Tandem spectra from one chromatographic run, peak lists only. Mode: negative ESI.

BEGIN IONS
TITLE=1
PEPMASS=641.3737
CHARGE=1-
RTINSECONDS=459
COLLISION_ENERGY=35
315.0616 14
349.9893 13
463.2706 23
464.2733 100
505.3188 34
506.3205 79
530.0438 13
596.3702 87
END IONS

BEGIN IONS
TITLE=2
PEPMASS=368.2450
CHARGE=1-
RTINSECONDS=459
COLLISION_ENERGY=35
102.8538 14
185.2145 14
187.0460 15
224.0755 33
226.0177 17
296.0965 43
324.0917 100
363.9727 14
365.9450 15
END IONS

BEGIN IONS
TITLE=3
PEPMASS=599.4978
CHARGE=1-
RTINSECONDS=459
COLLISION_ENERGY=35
153.0218 40
184.8215 31
186.8141 36
227.1646 38
240.8743 33
273.8447 35
377.8295 31
413.7204 33
463.2710 100
553.3205 66
END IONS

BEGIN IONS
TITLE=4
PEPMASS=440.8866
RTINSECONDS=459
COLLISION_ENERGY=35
84.0811 15
104.8939 13
146.9604 40
155.9227 12
174.9551 100
304.9122 96
360.9903 11
END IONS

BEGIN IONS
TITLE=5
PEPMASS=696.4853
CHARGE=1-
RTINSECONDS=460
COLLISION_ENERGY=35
91.0337 21
100.9328 100
111.9454 23
115.9199 39
158.9744 73
192.1989 26
236.1055 25
244.7705 24
250.1725 26
261.8391 24
330.6905 23
367.6837 22
413.8487 30
458.1164 22
END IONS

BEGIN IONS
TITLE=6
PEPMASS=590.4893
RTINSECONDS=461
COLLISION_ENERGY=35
92.0869 80
127.1610 96
175.9521 81
289.1014 81
339.3631 98
415.9875 99
443.2235 95
445.8441 85
495.7208 94
588.7997 100
END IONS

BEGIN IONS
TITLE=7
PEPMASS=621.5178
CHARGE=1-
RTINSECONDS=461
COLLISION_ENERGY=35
84.0085 100
95.9424 31
143.9984 35
247.1322 40
281.2483 34
295.2633 30
313.9957 36
351.1799 52
452.3398 29
524.0504 29
536.5032 47
536.8849 32
555.0738 30
569.5635 29
END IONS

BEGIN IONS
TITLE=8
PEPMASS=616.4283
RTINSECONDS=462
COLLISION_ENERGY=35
78.9182 21
141.8235 3
159.9390 3
193.9261 3
193.9429 3
375.2375 15
386.0705 3
462.2842 10
480.2950 100
552.3344 6
554.3122 5
570.3448 58
END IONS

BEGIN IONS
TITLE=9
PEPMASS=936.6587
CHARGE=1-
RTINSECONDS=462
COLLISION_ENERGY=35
102.1074 4
116.0747 5
201.8195 8
215.8281 7
435.8469 7
544.7376 7
890.6533 100
END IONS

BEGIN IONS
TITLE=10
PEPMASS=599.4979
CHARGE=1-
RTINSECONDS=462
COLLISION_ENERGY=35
166.1905 30
207.2410 30
299.7284 27
332.3403 28
335.1399 34
404.6764 38
463.2719 100
553.3218 58
END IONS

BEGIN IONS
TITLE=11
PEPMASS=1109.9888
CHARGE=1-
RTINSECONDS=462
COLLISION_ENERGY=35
104.9346 15
122.0388 18
123.0393 19
153.9472 18
234.2691 21
274.2780 20
535.6805 24
572.4793 100
END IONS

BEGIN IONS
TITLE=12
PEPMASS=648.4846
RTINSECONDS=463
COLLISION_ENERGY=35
98.1039 5
110.9751 100
118.0881 5
119.0648 5
134.8415 5
324.3329 5
415.0913 5
480.2963 12
502.6853 6
612.3906 10
END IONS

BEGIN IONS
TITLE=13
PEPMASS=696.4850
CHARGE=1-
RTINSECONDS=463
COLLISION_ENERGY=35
100.9329 100
115.9200 68
158.9745 99
END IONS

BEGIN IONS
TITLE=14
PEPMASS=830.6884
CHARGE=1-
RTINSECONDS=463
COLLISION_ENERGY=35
96.0299 9
103.9569 10
119.9360 12
135.8337 13
164.9236 18
178.1042 17
221.1533 86
236.1040 80
279.2316 40
283.2627 19
293.1742 100
679.3070 20
770.5671 31
794.5605 25
END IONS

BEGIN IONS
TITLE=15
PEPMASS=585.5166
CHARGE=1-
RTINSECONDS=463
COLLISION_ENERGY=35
122.9072 7
139.0064 9
183.8957 6
214.1445 6
279.2685 6
281.2675 9
333.7138 5
375.8576 6
509.5050 8
537.5043 10
539.5124 100
END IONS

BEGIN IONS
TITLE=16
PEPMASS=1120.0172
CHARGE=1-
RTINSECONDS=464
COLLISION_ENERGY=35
105.9045 2
110.8686 3
124.8491 3
145.1818 3
237.2213 8
254.2484 6
263.2376 5
280.2631 15
297.7171 4
506.4932 8
536.5027 100
582.5092 14
849.1484 5
END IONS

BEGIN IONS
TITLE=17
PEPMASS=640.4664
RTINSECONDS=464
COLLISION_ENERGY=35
97.1250 12
102.9562 100
136.0470 11
295.1840 11
337.8670 12
349.8862 14
352.6892 12
461.0399 16
466.1774 12
END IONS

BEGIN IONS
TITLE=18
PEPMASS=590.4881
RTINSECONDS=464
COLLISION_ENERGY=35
82.9846 81
117.1595 87
122.0243 84
189.9678 82
296.2462 85
358.7307 100
385.9097 77
454.0338 86
END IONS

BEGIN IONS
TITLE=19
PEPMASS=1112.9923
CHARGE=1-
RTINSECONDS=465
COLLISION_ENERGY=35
326.1607 23
430.0852 22
574.4780 100
575.4839 89
629.0986 24
1090.1694 25
END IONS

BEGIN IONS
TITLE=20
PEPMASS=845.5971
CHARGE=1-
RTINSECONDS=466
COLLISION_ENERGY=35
91.0220 16
100.9110 20
105.1427 20
112.9850 100
140.0073 26
315.8568 35
717.5891 99
END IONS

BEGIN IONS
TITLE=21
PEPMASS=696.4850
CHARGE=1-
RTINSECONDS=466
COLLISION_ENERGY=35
99.9251 3
100.9329 89
115.9199 58
158.9745 100
END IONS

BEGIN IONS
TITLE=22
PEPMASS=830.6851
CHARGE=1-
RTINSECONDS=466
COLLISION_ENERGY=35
98.9126 5
100.9195 5
147.1661 7
180.9818 10
183.9316 9
187.2176 12
201.9554 8
220.1459 19
221.1533 90
236.1041 100
293.1743 85
340.8958 10
612.3419 10
END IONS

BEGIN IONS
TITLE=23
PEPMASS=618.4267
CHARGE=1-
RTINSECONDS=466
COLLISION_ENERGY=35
78.9185 6
80.9163 100
80.9481 6
87.9947 6
165.0545 7
348.3094 6
380.1713 7
446.4572 6
473.8132 7
481.2979 6
482.2966 18
572.3457 18
595.2982 6
END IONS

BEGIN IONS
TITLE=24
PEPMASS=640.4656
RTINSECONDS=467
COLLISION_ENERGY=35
88.9295 11
102.9561 100
141.1878 12
321.1984 14
385.3119 13
408.9730 13
END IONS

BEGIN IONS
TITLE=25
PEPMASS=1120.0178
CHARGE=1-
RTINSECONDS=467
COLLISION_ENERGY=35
280.2628 19
346.7119 8
368.2446 10
420.7986 9
456.9763 12
458.4373 9
536.5026 100
537.5054 89
583.5169 12
592.7010 10
1047.6132 10
END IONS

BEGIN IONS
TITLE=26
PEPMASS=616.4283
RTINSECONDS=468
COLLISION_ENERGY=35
78.9183 43
79.0110 3
91.0363 3
104.8486 3
231.1523 3
265.9212 3
326.7443 3
375.2379 17
462.2857 7
480.2953 100
552.3356 4
554.3148 9
570.3449 62
END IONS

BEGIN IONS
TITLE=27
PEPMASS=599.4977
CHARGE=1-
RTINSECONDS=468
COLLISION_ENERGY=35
102.1141 31
108.0069 32
273.7065 32
300.3703 33
323.9261 38
376.8065 32
406.0008 36
463.2725 100
486.8352 38
508.4587 34
END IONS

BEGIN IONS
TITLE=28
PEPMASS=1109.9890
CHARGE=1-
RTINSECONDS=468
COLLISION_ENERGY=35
104.1226 5
175.0162 8
175.1404 7
181.8703 7
251.9566 7
572.4788 100
709.7442 9
912.1791 9
925.6961 8
END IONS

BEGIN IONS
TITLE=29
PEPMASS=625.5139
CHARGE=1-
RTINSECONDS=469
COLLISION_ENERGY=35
83.0299 46
124.9602 51
158.8317 52
236.1050 49
315.0618 70
378.4322 52
390.7498 51
447.1588 68
579.2521 100
579.5132 57
END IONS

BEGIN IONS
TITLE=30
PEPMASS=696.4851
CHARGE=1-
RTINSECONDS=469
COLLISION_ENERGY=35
100.9329 78
115.9200 56
116.9279 2
158.9746 100
END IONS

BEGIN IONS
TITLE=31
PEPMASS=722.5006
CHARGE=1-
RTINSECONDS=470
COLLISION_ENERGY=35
85.8959 5
98.0516 4
100.9337 90
106.0563 4
115.9208 56
119.8623 5
158.8920 5
158.9757 100
183.8030 4
277.8521 5
291.8263 5
324.8473 5
379.3130 5
399.0422 5
520.9507 5
603.6984 5
END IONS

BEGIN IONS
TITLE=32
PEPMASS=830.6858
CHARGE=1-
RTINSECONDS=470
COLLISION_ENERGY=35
96.9594 39
97.9965 32
104.9261 27
113.8607 33
126.8588 35
221.1530 93
230.1777 53
236.1034 89
293.1743 62
382.9674 57
502.9084 55
572.2074 51
694.4635 100
END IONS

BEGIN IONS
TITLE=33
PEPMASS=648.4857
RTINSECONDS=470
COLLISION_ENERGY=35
83.9353 8
84.9510 9
110.9751 100
119.9990 7
165.1495 7
318.2323 8
477.0454 8
480.2952 15
553.5596 8
556.4936 9
602.7211 8
612.3922 16
END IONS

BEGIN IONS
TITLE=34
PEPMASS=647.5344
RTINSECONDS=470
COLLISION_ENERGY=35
84.0086 100
84.9328 21
91.0994 24
97.0877 18
116.8724 25
281.2462 27
314.0516 22
348.3268 19
562.5179 59
574.0863 23
632.8696 23
END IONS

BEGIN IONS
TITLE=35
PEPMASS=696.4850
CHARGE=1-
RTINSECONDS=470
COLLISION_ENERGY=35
86.8951 7
104.9722 7
112.9857 60
210.8138 7
258.9054 7
264.1415 7
281.2492 100
299.2586 14
304.9554 7
338.3741 7
563.5058 23
631.4944 88
END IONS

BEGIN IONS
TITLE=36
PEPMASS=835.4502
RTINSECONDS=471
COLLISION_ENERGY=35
104.8847 7
112.9849 41
120.8346 11
129.0431 9
143.1532 9
147.0960 11
166.1698 13
248.8945 12
281.2469 26
314.3335 14
356.2561 13
481.2598 15
631.4886 35
699.5585 100
767.4039 20
789.6082 30
END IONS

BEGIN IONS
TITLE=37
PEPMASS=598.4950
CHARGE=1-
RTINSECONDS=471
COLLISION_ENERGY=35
192.9718 28
316.8045 28
344.6691 32
390.2907 32
463.2713 100
470.3660 30
553.3245 41
END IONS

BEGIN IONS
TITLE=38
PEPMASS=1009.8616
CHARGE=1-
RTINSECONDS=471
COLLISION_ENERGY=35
281.2470 100
299.2574 15
326.2119 2
563.5018 92
END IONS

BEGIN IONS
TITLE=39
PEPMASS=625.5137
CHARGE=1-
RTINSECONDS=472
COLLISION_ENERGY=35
122.8547 50
295.1729 43
315.0614 100
352.6726 46
401.2068 46
412.1440 40
442.0837 45
447.1589 66
570.2657 45
579.2539 45
END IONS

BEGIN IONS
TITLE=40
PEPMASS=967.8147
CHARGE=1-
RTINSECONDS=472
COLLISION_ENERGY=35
112.0891 2
281.2471 100
299.2571 19
380.9233 3
464.0955 3
563.5015 86
END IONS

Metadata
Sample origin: Homo sapiens
Acquired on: Obitrap ID-X Tribrid
Study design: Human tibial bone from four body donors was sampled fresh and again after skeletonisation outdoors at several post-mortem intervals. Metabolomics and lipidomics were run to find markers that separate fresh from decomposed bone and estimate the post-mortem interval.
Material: tibial bone
Clinical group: deceased body donor
Decomposition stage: Skeletonised
Method: HILIC, negative ESI, metabolomics
Time: 872 days post-mortem
Project: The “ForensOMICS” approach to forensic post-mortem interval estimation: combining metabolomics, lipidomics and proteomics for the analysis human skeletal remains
